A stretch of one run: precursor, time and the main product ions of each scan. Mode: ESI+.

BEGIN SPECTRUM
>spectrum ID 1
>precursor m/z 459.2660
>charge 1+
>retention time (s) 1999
peak_mz	Abund (%)
137.046	7
149.060	1
175.029	4
291.079	3
292.081	4
299.313	1
347.140	14
348.144	33
403.203	19
404.207	100
END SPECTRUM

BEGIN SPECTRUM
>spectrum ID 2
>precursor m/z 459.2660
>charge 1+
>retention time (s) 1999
peak_mz	Abund (%)
348.418	1
403.371	41
404.361	100
405.273	3
441.518	3
442.538	6
443.526	3
END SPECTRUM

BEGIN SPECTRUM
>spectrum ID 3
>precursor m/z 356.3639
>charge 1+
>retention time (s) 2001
peak_mz	Abund (%)
109.126	4
111.031	3
130.097	3
151.141	3
170.068	4
195.248	5
230.264	3
241.723	7
245.861	4
281.718	4
292.133	4
293.884	4
308.797	9
311.365	14
312.377	6
325.395	5
339.388	100
340.206	4
END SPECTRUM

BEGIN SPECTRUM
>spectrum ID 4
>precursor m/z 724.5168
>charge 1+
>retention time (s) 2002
peak_mz	Abund (%)
196.227	15
599.721	17
600.735	8
603.818	6
604.831	6
625.728	71
626.717	50
630.747	100
663.815	6
664.661	6
665.681	8
666.805	12
681.728	12
689.680	5
691.745	5
705.731	20
706.732	44
707.641	19
END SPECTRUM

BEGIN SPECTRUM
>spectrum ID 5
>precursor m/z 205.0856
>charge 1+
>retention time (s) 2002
peak_mz	Abund (%)
93.117	1
104.091	13
109.103	19
121.142	12
123.158	9
137.176	2
149.184	100
149.860	1
158.200	2
160.998	16
163.159	72
163.874	13
199.246	3
200.203	1
END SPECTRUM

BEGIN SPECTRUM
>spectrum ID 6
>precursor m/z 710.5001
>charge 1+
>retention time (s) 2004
peak_mz	Abund (%)
182.189	2
195.051	18
196.196	100
569.091	2
569.768	4
611.722	3
612.734	3
634.697	2
650.670	4
651.657	3
652.712	7
653.799	2
664.818	2
674.931	5
675.779	2
691.671	7
692.660	17
693.704	4
END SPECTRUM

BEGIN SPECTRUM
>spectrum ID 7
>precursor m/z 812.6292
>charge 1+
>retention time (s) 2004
peak_mz	Abund (%)
95.086	2
97.101	1
109.101	2
110.021	5
120.966	18
121.101	1
124.999	1
146.982	3
184.073	55
207.998	100
265.252	2
441.236	2
443.249	1
527.372	2
605.550	27
627.533	11
629.471	2
714.561	1
END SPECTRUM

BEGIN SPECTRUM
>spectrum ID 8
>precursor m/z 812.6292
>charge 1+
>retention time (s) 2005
peak_mz	Abund (%)
184.142	22
208.096	69
515.495	100
605.756	76
627.715	80
628.683	8
645.986	8
671.720	8
714.778	40
725.774	91
735.781	7
751.618	7
752.780	11
753.716	58
754.683	16
769.791	12
794.878	42
795.798	8
END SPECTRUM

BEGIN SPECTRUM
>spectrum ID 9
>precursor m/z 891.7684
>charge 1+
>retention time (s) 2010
peak_mz	Abund (%)
323.377	7
503.478	6
585.535	6
607.564	100
608.302	6
659.743	6
749.661	9
804.823	81
806.739	9
817.829	6
824.634	10
831.870	10
833.025	13
833.839	15
835.762	9
855.857	17
873.811	58
874.846	23
END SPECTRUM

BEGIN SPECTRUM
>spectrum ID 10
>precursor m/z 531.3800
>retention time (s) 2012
peak_mz	Abund (%)
94.009	4
95.986	5
106.905	5
167.980	4
250.005	4
268.118	8
308.330	6
316.896	4
363.141	11
363.164	11
418.222	35
419.192	63
419.234	39
474.284	32
475.237	28
475.295	100
495.985	4
END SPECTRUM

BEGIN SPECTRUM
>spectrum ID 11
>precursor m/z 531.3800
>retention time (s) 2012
peak_mz	Abund (%)
418.658	2
419.435	5
456.723	1
471.378	3
473.550	6
474.487	17
475.425	100
476.272	3
485.576	1
487.653	1
495.862	1
513.540	17
514.573	2
END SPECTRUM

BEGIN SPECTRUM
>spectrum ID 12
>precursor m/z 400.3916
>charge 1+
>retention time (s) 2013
peak_mz	Abund (%)
95.085	4
102.055	7
106.907	4
111.044	4
148.060	5
212.237	23
216.232	5
285.184	21
286.189	62
296.337	4
311.295	37
323.332	7
340.350	5
341.246	15
342.250	100
344.229	5
354.370	4
382.399	11
END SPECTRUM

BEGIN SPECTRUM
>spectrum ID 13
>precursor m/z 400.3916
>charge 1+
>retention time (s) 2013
peak_mz	Abund (%)
232.227	2
255.300	3
256.274	4
285.262	4
286.251	10
299.280	9
300.310	14
311.367	11
340.401	8
341.338	19
342.355	100
343.223	6
344.388	7
345.378	5
354.811	3
372.336	3
382.443	75
383.409	31
END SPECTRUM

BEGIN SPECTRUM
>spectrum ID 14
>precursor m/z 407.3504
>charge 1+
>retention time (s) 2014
peak_mz	Abund (%)
97.113	13
123.158	29
137.156	15
151.160	17
163.126	9
179.181	10
183.020	24
239.291	11
253.286	8
295.179	51
304.263	11
305.324	13
323.401	14
348.405	9
351.407	100
363.447	11
379.449	10
390.406	17
END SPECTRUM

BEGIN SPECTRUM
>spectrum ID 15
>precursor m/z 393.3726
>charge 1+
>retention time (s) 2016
peak_mz	Abund (%)
124.147	5
127.155	4
137.146	9
138.076	7
155.096	4
166.208	4
222.247	4
321.376	5
330.867	4
337.270	10
353.213	5
359.442	16
377.448	100
378.285	4
END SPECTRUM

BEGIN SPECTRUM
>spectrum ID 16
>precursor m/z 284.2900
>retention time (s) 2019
peak_mz	Abund (%)
95.122	31
121.148	22
129.828	19
152.161	27
166.138	71
169.147	19
171.128	26
197.251	18
200.221	23
208.229	31
210.239	44
222.101	24
223.181	25
226.232	26
239.183	100
241.214	32
249.237	55
274.943	30
END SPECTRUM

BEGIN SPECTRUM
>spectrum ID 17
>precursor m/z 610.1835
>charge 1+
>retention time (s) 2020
peak_mz	Abund (%)
149.045	16
167.055	6
221.084	24
225.043	2
239.095	15
266.998	2
281.051	10
285.009	29
299.062	22
324.228	2
344.977	5
355.070	100
373.080	2
400.984	9
415.036	9
418.995	9
489.055	2
497.246	2
END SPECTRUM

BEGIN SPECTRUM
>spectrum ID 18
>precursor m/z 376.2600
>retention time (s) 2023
peak_mz	Abund (%)
85.080	15
110.103	20
151.173	13
156.061	10
157.188	12
164.095	23
165.198	13
223.137	18
246.302	21
248.195	10
291.224	14
315.660	11
316.311	16
317.710	13
332.210	14
359.437	100
360.244	20
END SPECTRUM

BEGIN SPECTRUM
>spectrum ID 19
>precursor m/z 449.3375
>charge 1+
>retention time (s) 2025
peak_mz	Abund (%)
123.097	7
151.183	3
165.183	3
179.219	3
181.211	4
191.219	3
247.301	6
351.376	3
361.401	3
375.436	6
376.447	3
389.407	14
391.371	11
393.394	11
407.429	3
430.476	8
431.500	100
432.395	6
END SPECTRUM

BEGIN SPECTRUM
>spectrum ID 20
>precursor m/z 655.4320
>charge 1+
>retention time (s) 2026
peak_mz	Abund (%)
373.417	10
461.461	10
485.494	8
535.600	19
561.775	10
581.679	19
595.413	30
596.419	9
597.687	32
599.420	48
609.638	14
610.720	14
619.708	18
620.615	9
623.518	12
636.944	27
637.665	100
638.631	47
END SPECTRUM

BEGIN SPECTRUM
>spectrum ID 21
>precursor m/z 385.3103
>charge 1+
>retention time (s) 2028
peak_mz	Abund (%)
113.053	1
189.123	9
215.242	1
217.162	100
217.869	5
241.274	2
247.244	1
255.323	1
259.265	2
273.256	7
315.342	1
322.272	1
323.374	7
326.964	2
329.315	6
340.683	1
343.363	1
367.391	29
END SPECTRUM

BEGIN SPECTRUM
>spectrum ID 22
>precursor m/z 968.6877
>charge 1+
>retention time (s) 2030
peak_mz	Abund (%)
227.289	100
227.921	14
359.423	4
425.470	1
487.534	3
531.621	3
594.434	12
612.353	1
725.566	1
769.811	1
950.365	1
951.281	3
951.951	12
END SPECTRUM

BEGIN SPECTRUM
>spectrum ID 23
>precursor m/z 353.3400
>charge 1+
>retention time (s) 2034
peak_mz	Abund (%)
95.086	36
97.101	36
107.086	12
109.101	69
111.117	30
121.101	17
123.117	38
125.096	19
125.133	10
135.117	15
137.133	17
149.132	34
151.148	24
163.148	11
191.179	13
297.183	12
335.331	10
353.337	100
END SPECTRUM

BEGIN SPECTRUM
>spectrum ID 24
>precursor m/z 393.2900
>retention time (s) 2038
peak_mz	Abund (%)
137.139	11
149.084	69
150.119	79
151.144	47
155.148	7
165.185	8
167.179	16
168.191	15
179.226	6
225.284	5
239.233	8
280.322	63
281.275	100
317.382	12
334.838	9
336.413	8
351.423	22
376.438	92
END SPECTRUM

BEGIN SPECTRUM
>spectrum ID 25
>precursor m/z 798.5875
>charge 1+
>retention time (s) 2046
peak_mz	Abund (%)
184.211	11
532.508	12
613.749	16
657.798	25
659.861	11
686.876	15
700.718	29
711.696	19
713.743	24
735.833	12
739.086	32
739.757	80
740.808	38
756.023	15
762.771	19
766.807	13
780.819	100
781.796	15
END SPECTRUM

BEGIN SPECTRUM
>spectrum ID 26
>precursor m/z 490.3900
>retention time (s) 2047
peak_mz	Abund (%)
273.221	15
273.960	2
329.308	5
377.399	2
390.828	1
399.401	1
405.469	2
416.419	1
417.467	1
430.420	3
434.462	5
445.044	2
445.701	3
446.509	1
455.390	9
460.711	2
471.702	8
473.519	100
END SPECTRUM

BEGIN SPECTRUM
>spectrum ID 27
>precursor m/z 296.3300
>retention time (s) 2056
peak_mz	Abund (%)
111.140	13
128.140	5
164.168	6
190.213	7
213.271	46
242.199	8
249.141	6
252.306	14
278.339	100
279.332	42
287.043	9
END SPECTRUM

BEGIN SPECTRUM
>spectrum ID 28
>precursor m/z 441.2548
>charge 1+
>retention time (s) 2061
peak_mz	Abund (%)
233.259	3
299.241	2
311.348	3
315.329	3
329.246	4
339.321	7
355.361	3
357.375	2
367.294	5
381.359	2
383.462	2
385.330	100
385.943	6
395.401	32
396.410	3
422.460	5
423.474	16
424.491	11
END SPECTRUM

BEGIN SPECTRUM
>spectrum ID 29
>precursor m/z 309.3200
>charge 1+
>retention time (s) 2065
peak_mz	Abund (%)
69.057	9
95.130	93
109.132	57
109.901	19
123.163	100
124.940	17
155.056	8
161.123	8
170.061	16
179.219	29
179.835	7
193.248	36
205.175	30
213.081	10
231.272	44
233.204	24
246.830	6
267.204	10
END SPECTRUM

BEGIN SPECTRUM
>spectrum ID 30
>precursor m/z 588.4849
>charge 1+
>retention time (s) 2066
peak_mz	Abund (%)
475.502	11
476.555	13
503.505	13
504.405	9
507.505	12
525.651	8
528.600	13
530.602	60
531.408	22
532.584	9
542.935	10
543.559	100
544.511	10
552.872	9
553.637	15
569.769	18
570.663	71
571.586	40
END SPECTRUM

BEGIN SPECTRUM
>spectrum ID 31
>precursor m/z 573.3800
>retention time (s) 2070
peak_mz	Abund (%)
441.514	5
447.542	5
473.415	5
475.506	7
499.583	6
510.592	5
513.531	8
515.561	23
516.604	11
517.513	36
527.640	6
530.549	12
531.478	14
537.742	5
540.793	6
554.652	35
555.587	100
556.580	18
END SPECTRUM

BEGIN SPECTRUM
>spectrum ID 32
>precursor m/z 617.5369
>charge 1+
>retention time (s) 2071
peak_mz	Abund (%)
361.252	5
475.506	15
485.559	4
503.699	5
529.695	5
530.658	100
531.592	6
543.764	7
554.669	9
555.792	4
557.712	13
559.483	12
561.553	12
581.731	7
585.683	6
599.003	11
599.677	65
600.644	12
END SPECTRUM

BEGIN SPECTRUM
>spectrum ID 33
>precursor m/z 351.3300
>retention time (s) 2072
peak_mz	Abund (%)
109.128	53
123.151	73
127.142	12
151.157	60
165.210	81
169.148	28
179.205	69
183.216	49
191.225	20
193.237	69
239.276	74
253.288	100
281.310	70
334.203	31
END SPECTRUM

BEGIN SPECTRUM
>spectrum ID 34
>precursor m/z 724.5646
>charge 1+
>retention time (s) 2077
peak_mz	Abund (%)
91.887	3
105.871	3
116.968	20
117.068	3
120.966	7
159.120	3
184.073	6
195.036	65
227.200	7
273.911	3
362.960	4
382.270	4
412.273	4
518.403	24
604.535	9
626.530	8
630.530	100
671.590	3
END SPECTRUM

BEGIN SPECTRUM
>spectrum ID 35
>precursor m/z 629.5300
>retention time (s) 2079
peak_mz	Abund (%)
363.408	3
364.425	3
475.658	14
501.527	1
517.471	3
518.537	100
519.538	2
557.730	1
558.775	3
611.856	2
613.660	1
615.656	6
END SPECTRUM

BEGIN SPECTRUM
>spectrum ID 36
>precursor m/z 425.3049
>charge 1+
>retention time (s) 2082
peak_mz	Abund (%)
99.101	8
149.153	1
155.135	4
219.245	10
233.224	5
245.250	2
267.206	4
301.305	3
311.295	1
313.268	9
323.327	4
325.328	2
341.332	20
351.429	5
369.371	100
397.463	6
407.477	20
408.428	2
END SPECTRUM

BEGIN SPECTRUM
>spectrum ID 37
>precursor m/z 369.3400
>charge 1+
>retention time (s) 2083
peak_mz	Abund (%)
95.086	5
97.101	3
109.101	4
121.028	8
123.117	4
149.060	100
243.175	7
245.154	5
271.168	3
285.186	3
296.315	3
311.314	3
313.180	12
324.331	14
326.343	6
327.077	5
327.344	4
351.344	28
END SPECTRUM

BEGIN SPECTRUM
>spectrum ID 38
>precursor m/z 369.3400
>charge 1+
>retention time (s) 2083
peak_mz	Abund (%)
149.163	100
149.952	4
165.039	4
229.226	5
286.226	5
313.296	60
314.046	7
323.818	6
333.693	4
338.857	4
342.865	4
END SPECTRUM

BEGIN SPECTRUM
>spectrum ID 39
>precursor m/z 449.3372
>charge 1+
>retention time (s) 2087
peak_mz	Abund (%)
137.153	3
151.138	3
165.171	4
179.193	3
207.265	2
309.300	2
329.394	2
365.330	3
376.439	2
389.413	22
392.439	3
393.380	11
405.370	2
413.038	2
421.482	2
430.757	7
431.522	100
432.406	5
END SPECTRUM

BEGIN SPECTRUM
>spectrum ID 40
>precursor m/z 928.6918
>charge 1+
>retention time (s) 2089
peak_mz	Abund (%)
227.241	100
227.889	13
229.108	2
271.258	5
359.373	7
685.645	1
910.979	2
911.923	6
END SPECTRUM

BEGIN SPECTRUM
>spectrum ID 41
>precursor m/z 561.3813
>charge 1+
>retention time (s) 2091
peak_mz	Abund (%)
427.483	4
441.526	12
447.839	4
449.480	6
473.519	4
487.557	8
501.525	19
502.602	4
504.607	8
505.554	18
515.607	10
516.550	20
517.451	8
525.619	10
529.726	7
542.643	27
543.637	100
544.599	12
END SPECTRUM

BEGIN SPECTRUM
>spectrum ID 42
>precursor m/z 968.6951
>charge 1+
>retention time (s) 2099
peak_mz	Abund (%)
111.044	2
171.138	16
227.200	100
283.263	17
END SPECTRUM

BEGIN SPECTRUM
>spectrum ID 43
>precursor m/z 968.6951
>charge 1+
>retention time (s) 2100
peak_mz	Abund (%)
227.246	100
228.283	1
283.324	33
287.238	1
513.693	1
619.418	1
669.467	1
855.829	1
881.944	1
883.743	2
950.836	6
951.968	14
END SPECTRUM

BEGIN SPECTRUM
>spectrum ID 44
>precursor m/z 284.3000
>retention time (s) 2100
peak_mz	Abund (%)
102.091	100
END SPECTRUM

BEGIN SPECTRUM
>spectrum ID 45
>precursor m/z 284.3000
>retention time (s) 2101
peak_mz	Abund (%)
109.136	13
122.106	9
130.022	11
138.142	7
151.175	7
165.902	26
182.174	10
187.236	9
201.154	10
202.223	24
209.224	13
214.236	6
238.775	9
243.272	8
252.119	6
265.710	21
267.284	100
268.179	11
END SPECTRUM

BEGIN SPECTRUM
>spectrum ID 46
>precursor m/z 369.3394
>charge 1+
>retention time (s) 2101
peak_mz	Abund (%)
95.085	3
97.101	5
109.101	3
111.117	2
116.968	50
118.983	3
134.979	2
159.015	2
184.857	2
192.897	2
195.036	100
203.106	3
231.137	7
268.950	7
310.997	3
341.362	2
352.395	5
353.393	3
END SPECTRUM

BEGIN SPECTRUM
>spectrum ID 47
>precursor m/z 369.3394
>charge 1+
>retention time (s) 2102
peak_mz	Abund (%)
97.116	3
111.148	2
124.123	1
125.167	1
129.083	5
147.035	7
195.134	2
203.221	2
231.220	2
241.268	8
245.189	1
259.225	28
295.097	1
311.326	2
315.384	19
329.351	30
353.430	100
354.307	4
END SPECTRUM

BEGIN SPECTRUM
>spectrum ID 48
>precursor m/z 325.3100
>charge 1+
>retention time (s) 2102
peak_mz	Abund (%)
95.085	10
97.101	10
99.081	3
109.101	9
111.117	6
113.096	2
121.101	3
123.117	6
125.096	3
135.117	4
137.132	3
139.112	3
149.132	4
163.147	2
191.179	2
289.289	6
307.299	36
325.307	100
END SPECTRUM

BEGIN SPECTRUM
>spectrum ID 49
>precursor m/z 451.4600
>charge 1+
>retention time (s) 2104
peak_mz	Abund (%)
123.108	14
135.151	7
163.202	8
177.213	6
219.222	8
320.713	7
323.402	12
339.399	8
367.453	17
369.419	10
387.668	9
391.475	64
395.314	100
396.435	7
405.497	32
406.729	16
421.444	9
434.516	90
END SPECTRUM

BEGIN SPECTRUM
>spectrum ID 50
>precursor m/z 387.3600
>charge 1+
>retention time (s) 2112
peak_mz	Abund (%)
135.177	7
163.177	7
175.200	3
205.244	10
219.192	17
233.284	4
243.249	5
257.286	3
261.291	7
313.259	6
322.399	3
323.713	5
327.357	6
331.194	65
342.172	3
351.394	5
369.414	100
370.402	33
END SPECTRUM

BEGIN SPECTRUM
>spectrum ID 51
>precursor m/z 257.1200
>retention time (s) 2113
peak_mz	Abund (%)
103.075	1
201.054	12
257.117	100
END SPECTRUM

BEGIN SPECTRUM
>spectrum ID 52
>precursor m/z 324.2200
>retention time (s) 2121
peak_mz	Abund (%)
74.108	100
81.076	38
95.124	65
97.134	85
109.147	61
111.127	68
123.122	26
125.139	72
128.122	21
135.126	16
137.102	47
139.134	48
165.202	31
235.211	16
267.321	28
279.272	67
283.339	19
308.297	32
END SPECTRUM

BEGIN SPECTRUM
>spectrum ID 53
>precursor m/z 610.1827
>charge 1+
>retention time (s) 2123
peak_mz	Abund (%)
149.045	15
167.055	6
221.084	23
225.043	2
239.095	16
266.999	1
268.978	1
281.051	10
285.009	29
299.062	22
344.976	5
355.070	100
371.098	1
373.081	2
400.985	10
415.036	10
418.995	8
489.056	2
END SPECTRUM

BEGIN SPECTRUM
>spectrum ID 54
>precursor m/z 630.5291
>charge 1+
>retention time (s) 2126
peak_mz	Abund (%)
363.378	4
364.414	4
432.485	2
475.552	10
476.575	22
477.547	10
501.581	2
502.583	2
517.565	3
518.585	85
519.547	100
520.174	5
544.672	1
545.704	2
558.672	2
559.677	2
615.723	2
616.658	2
END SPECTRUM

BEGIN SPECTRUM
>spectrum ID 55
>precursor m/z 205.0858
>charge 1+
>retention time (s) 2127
peak_mz	Abund (%)
61.981	8
77.952	5
80.930	5
104.117	23
107.115	32
123.999	8
126.119	19
128.116	7
133.164	4
135.146	100
142.814	23
146.094	14
147.076	4
156.121	7
165.110	11
177.154	57
185.068	5
END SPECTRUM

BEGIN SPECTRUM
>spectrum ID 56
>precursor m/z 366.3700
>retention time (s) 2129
peak_mz	Abund (%)
83.041	19
111.153	5
123.100	7
170.117	18
184.200	23
198.210	42
212.264	66
226.255	69
240.267	100
254.320	93
268.337	99
269.163	4
284.330	19
307.369	7
310.377	76
347.410	24
348.414	91
349.347	16
END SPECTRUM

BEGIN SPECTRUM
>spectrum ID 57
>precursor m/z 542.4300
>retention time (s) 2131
peak_mz	Abund (%)
123.117	47
124.120	22
125.123	3
241.143	2
283.263	5
284.266	7
285.270	3
300.290	5
301.293	8
302.296	2
340.321	48
341.324	100
342.327	56
366.336	2
367.340	5
368.343	3
423.402	2
542.431	92
END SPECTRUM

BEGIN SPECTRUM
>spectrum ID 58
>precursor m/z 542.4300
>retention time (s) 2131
peak_mz	Abund (%)
124.161	78
240.756	9
242.273	50
243.283	9
285.339	100
286.315	12
299.690	14
302.373	42
343.283	76
344.022	11
366.450	56
424.521	68
484.755	8
485.549	15
486.540	11
523.703	12
524.749	46
525.656	7
END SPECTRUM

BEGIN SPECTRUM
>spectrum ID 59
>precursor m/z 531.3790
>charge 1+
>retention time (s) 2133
peak_mz	Abund (%)
97.102	3
109.102	3
123.080	4
123.117	3
135.117	2
163.149	2
227.082	9
264.914	2
269.093	9
321.125	7
325.155	4
363.138	6
366.020	2
377.188	100
419.198	72
433.250	66
475.260	40
489.312	7
END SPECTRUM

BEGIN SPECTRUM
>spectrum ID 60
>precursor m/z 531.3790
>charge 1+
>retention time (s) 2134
peak_mz	Abund (%)
123.105	1
419.339	7
433.527	2
472.689	1
475.418	100
476.432	3
486.586	1
489.483	6
495.576	2
496.441	1
499.805	1
512.857	2
513.621	21
514.574	3
END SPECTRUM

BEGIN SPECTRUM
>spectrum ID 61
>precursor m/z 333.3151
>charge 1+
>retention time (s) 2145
peak_mz	Abund (%)
95.086	18
97.101	23
109.101	23
111.117	22
121.101	11
123.080	9
123.117	23
135.117	9
137.132	15
151.148	9
163.148	9
165.127	10
179.143	11
207.174	13
221.190	9
249.221	13
315.305	15
333.318	100
END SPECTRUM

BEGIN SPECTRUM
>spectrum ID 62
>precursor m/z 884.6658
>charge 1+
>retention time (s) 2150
peak_mz	Abund (%)
227.261	100
227.873	19
359.443	6
866.970	2
867.879	6
END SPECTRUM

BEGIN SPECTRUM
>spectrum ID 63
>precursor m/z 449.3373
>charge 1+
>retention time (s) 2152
peak_mz	Abund (%)
123.084	9
137.031	2
181.177	3
221.280	2
307.371	3
363.442	2
375.442	3
389.441	23
393.399	7
403.451	7
407.495	2
413.490	10
417.438	6
420.433	3
421.464	3
430.518	8
431.497	100
432.412	7
END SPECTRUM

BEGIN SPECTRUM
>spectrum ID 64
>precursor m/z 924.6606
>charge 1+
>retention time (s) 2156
peak_mz	Abund (%)
111.044	3
171.138	16
227.201	100
283.263	16
END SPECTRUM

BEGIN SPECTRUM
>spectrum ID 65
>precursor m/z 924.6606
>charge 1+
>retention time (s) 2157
peak_mz	Abund (%)
359.402	8
421.486	8
425.514	5
469.553	7
531.680	11
543.561	8
557.722	6
587.725	6
663.696	8
739.986	7
762.729	7
837.576	6
839.262	10
839.957	12
890.313	5
906.097	13
906.957	30
907.848	100
END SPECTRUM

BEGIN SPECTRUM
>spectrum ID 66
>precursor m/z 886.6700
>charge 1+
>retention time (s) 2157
peak_mz	Abund (%)
227.201	100
228.204	62
229.207	15
799.522	2
END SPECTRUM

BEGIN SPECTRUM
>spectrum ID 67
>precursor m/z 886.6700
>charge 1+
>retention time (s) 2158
peak_mz	Abund (%)
227.259	100
228.245	62
229.256	13
359.395	5
360.432	2
404.390	1
701.903	3
795.680	4
799.745	5
801.667	3
823.856	1
868.819	10
869.918	8
END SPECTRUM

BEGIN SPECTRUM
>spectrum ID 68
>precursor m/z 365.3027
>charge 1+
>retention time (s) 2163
peak_mz	Abund (%)
109.124	100
123.119	82
125.149	48
137.106	74
139.183	22
155.084	36
181.201	26
197.128	43
209.070	33
211.246	47
293.296	22
305.359	60
330.307	22
348.417	87
END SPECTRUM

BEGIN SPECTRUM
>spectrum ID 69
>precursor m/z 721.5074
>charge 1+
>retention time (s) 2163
peak_mz	Abund (%)
123.080	3
146.983	5
184.073	100
185.077	11
203.115	3
227.200	3
262.814	3
283.254	3
328.860	3
382.131	3
437.202	4
497.314	4
504.837	3
551.330	9
559.351	4
609.430	4
623.493	4
677.254	3
END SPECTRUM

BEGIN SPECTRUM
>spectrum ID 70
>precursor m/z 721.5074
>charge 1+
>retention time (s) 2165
peak_mz	Abund (%)
184.174	75
420.684	17
467.549	19
559.667	20
589.810	17
597.788	27
606.745	35
609.816	25
615.720	16
623.783	51
636.725	21
661.770	65
663.733	68
689.806	33
697.952	16
702.745	51
703.749	100
704.690	25
END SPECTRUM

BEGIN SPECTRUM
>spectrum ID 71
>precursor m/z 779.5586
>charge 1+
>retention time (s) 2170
peak_mz	Abund (%)
184.215	15
617.556	14
630.747	15
659.752	16
663.714	16
664.797	24
669.216	18
677.730	15
681.899	20
694.758	24
703.914	20
705.822	16
719.670	32
721.814	20
736.133	14
744.912	24
761.785	100
762.620	40
END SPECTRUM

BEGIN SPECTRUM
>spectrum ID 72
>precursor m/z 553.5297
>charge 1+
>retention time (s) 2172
peak_mz	Abund (%)
324.310	6
353.394	6
355.418	6
434.735	6
447.536	6
469.393	8
471.493	6
493.575	20
496.607	21
497.498	78
507.590	7
517.498	7
518.552	8
521.677	9
523.681	6
534.748	24
535.647	100
536.659	52
END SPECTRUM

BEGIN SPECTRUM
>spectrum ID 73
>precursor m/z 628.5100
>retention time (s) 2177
peak_mz	Abund (%)
376.406	4
471.537	7
473.579	23
489.695	3
499.554	2
506.577	3
516.590	22
541.883	3
542.671	60
543.582	2
546.664	6
569.691	3
572.701	3
595.849	2
598.706	18
610.731	100
611.648	7
613.769	14
END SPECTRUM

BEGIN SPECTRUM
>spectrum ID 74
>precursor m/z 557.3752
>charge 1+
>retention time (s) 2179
peak_mz	Abund (%)
239.083	8
295.146	28
333.125	2
389.188	23
403.355	2
444.348	1
445.250	100
445.338	1
445.373	1
501.313	39
557.376	4
END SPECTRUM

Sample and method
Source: Homo sapiens
Mass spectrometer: LTQ Orbitrap Velos
Preparation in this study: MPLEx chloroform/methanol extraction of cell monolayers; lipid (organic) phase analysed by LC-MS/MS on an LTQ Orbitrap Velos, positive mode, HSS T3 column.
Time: 48 h
Method: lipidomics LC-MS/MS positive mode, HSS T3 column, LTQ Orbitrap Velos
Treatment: mock infection
Material: primary human airway epithelial cells
Data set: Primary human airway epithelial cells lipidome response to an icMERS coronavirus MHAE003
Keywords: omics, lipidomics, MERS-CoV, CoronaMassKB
